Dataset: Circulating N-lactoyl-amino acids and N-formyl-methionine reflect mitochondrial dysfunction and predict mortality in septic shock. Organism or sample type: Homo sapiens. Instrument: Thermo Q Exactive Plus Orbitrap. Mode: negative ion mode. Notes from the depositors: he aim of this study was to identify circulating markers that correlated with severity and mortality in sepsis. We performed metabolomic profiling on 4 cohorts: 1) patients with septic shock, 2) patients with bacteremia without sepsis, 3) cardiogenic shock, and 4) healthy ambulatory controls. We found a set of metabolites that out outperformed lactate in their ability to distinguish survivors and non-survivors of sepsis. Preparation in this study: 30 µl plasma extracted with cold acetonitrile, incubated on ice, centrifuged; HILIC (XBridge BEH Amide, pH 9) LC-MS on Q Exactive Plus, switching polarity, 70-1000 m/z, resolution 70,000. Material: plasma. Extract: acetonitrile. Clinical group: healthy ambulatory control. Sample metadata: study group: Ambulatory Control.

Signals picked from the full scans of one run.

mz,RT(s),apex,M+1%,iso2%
344.023,538,2.9e4,-,-
191.027,540,9.3e4,-,-
191.107,540,7.3e4,-,-
203.068,540,3.8e4,-,-
710.979,540,3.7e4,-,-
567.939,541,3.5e4,-,-
543.968,542,3.5e4,-,-
508.001,544,7.1e4,-,-
688.997,544,3.3e4,-,-
200.986,545,1.3e5,-,-
283.264,545,6.7e4,-,-
583.913,545,3.3e4,-,-
342.000,546,6.1e5,-,-
463.954,546,1.2e5,-,-
485.936,546,6.0e4,-,-
293.998,546,3.5e4,-,-
425.998,547,1.6e5,16,-
294.994,547,1.3e5,-,-
273.891,549,5.6e4,-,-
112.040,550,7.0e4,-,-
461.965,550,5.8e4,-,-
343.004,551,6.8e4,-,-
344.013,551,4.7e4,-,-
300.005,551,3.8e4,-,-
343.782,553,3.0e4,-,-
191.013,554,1.3e5,-,-
190.036,554,1.3e5,-,-
78.959,555,5.1e5,-,-
126.031,555,4.3e4,-,-
372.971,555,3.3e4,-,-
116.983,555,2.8e4,-,-
91.030,558,1.7e5,-,-
325.184,564,2.8e4,-,-
91.030,565,1.8e5,-,-
132.946,565,3.6e4,-,-
190.934,569,4.2e4,-,-
111.020,584,1.0e5,-,-
91.030,594,1.7e5,-,-
345.015,598,5.1e4,-,-
276.950,599,3.2e4,-,-
